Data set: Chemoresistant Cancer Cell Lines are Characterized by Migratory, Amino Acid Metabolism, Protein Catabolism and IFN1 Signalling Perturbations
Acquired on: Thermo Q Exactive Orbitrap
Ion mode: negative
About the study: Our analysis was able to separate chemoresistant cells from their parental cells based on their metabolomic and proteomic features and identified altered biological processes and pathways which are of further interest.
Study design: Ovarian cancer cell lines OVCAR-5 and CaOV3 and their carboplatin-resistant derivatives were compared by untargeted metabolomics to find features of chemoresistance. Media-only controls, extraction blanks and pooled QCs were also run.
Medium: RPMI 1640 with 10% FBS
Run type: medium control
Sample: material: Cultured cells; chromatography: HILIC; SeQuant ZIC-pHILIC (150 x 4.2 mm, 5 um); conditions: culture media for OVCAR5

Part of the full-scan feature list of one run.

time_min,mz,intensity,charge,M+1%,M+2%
19.89,96.9694,4.4e6,-,-,-
19.95,96.9694,4.1e6,-,-,-
20.04,96.9694,4.1e6,-,-,-
20.35,96.9694,3.8e6,-,-,-
20.75,96.9694,3.5e6,-,-,-
21.06,96.9694,3.6e6,-,-,-
21.12,96.9694,3.6e6,-,-,-
21.15,131.0824,1.1e7,1,6,1
21.31,96.9694,3.5e6,-,-,-
21.59,96.9694,3.7e6,-,-,-
21.85,96.9694,4.1e6,-,-,-
21.88,145.0980,8.6e6,1,7,-
22.10,96.9694,4.2e6,-,-,-
22.31,96.9694,4.3e6,-,-,-
22.59,96.9694,3.9e6,-,-,-
22.84,96.9694,4.1e6,-,-,-
22.92,96.9694,3.6e6,-,-,-
23.12,173.1040,6.9e7,1,6,-
23.12,131.0823,5.1e6,-,-,-
23.17,347.2154,3.7e6,-,-,-
23.65,96.9694,3.1e6,-,-,-
23.81,96.9694,3.1e6,-,-,-
23.84,232.7635,7.6e6,-,-,-
23.84,234.7611,5.5e6,-,-,-
23.84,230.7659,4.1e6,-,-,-
24.09,96.9694,2.9e6,-,-,-
24.26,96.9694,2.8e6,-,-,-
26.99,170.8329,5.9e6,-,-,-
26.99,172.8303,4.3e6,-,-,-
26.99,168.8360,3.7e6,-,-,-
27.01,214.8323,1.1e7,1,2,40
27.01,212.8344,8.7e6,-,-,-
27.01,123.9018,8.6e6,1,1,67
27.01,223.7978,6.1e6,1,1,58
27.01,312.7305,5.6e6,1,2,77
27.01,221.8001,4.1e6,-,-,-
27.01,310.7327,2.8e6,-,-,-
27.01,172.9576,2.7e6,-,-,-
27.02,169.8338,3.0e6,-,-,-
27.05,303.7648,4.6e6,1,4,59
27.05,301.7669,2.9e6,-,-,-
27.08,94.9804,3.1e7,-,-,-
27.08,174.9466,3.2e6,-,-,-
27.11,96.9693,1.9e7,-,-,-
27.11,194.9461,2.9e6,-,-,-
27.24,114.9360,3.1e7,1,3,51
27.25,203.8686,1.7e7,1,3,88
27.28,294.7992,5.7e6,-,-,-
27.28,292.8012,4.3e6,-,-,-
27.28,207.8649,3.6e6,-,-,-
27.28,549.3048,3.1e6,1,30,-
27.30,199.1700,2.0e7,1,14,-
27.30,166.0540,1.2e7,1,7,5
27.39,283.2638,8.4e6,-,-,-
27.40,741.5023,3.6e6,1,20,-
27.45,225.1605,5.1e7,1,13,-
27.45,227.2012,5.0e7,-,-,-
27.45,513.3281,4.9e7,1,39,-
27.45,451.3278,4.1e7,1,28,5
27.45,739.4963,3.2e7,1,45,-
27.45,265.1474,5.3e6,1,16,6
27.46,255.2325,3.9e7,1,17,-
27.46,678.4981,7.5e6,1,24,-
27.46,241.2170,5.7e6,-,-,-
27.46,309.1736,3.0e6,1,18,22
27.51,228.2045,7.4e6,-,-,-
27.55,677.4948,1.7e7,-,-,-
27.55,487.3048,7.5e6,1,27,34
27.60,105.9357,2.6e6,-,-,-
27.87,134.8651,2.5e7,-,-,-
27.87,132.8676,2.1e7,-,-,-
27.87,136.8625,8.5e6,-,-,-
28.01,232.7634,3.3e7,-,-,-
28.01,230.7659,1.8e7,-,-,-
28.01,236.7585,8.7e6,-,-,-
28.01,332.6594,5.2e6,-,-,-
28.06,96.9353,4.9e6,-,-,-
28.09,234.7610,2.6e7,-,-,-
28.09,330.6618,5.0e6,-,-,-
28.10,334.6570,3.5e6,-,-,-
28.12,530.4534,3.3e6,-,-,-
28.12,528.4559,3.2e6,-,-,-
28.18,96.9353,6.7e6,-,-,-
28.29,96.9353,8.8e6,-,-,-
28.47,98.9336,5.6e6,-,-,-
28.79,96.9353,1.5e7,-,-,-
28.86,96.9353,1.6e7,-,-,-
28.86,185.8679,1.0e7,-,-,-
28.86,187.8661,9.4e6,-,-,-
28.86,176.8676,5.3e6,-,-,-
28.86,178.8658,4.7e6,-,-,-
28.88,305.7280,3.4e6,-,-,-
28.94,98.9336,7.6e6,-,-,-
28.99,303.7301,4.2e6,-,-,-
29.08,96.9353,1.5e7,-,-,-
29.31,96.9353,1.3e7,-,-,-
29.44,96.9353,1.3e7,-,-,-
29.47,321.6960,2.9e6,-,-,-
29.52,96.9353,1.2e7,-,-,-
29.61,323.6937,2.8e6,-,-,-
29.76,96.9353,1.1e7,-,-,-
30.06,96.9353,9.1e6,-,-,-
30.58,96.9354,7.2e6,-,-,-
30.69,98.9336,3.8e6,-,-,-
30.79,96.9354,7.5e6,-,-,-
30.97,96.9353,6.9e6,-,-,-
31.05,96.9353,6.7e6,-,-,-
31.11,96.9353,6.5e6,-,-,-
31.38,96.9353,6.3e6,-,-,-
31.52,96.9353,6.4e6,-,-,-
31.53,98.9336,3.0e6,-,-,-
31.85,96.9353,5.6e6,-,-,-
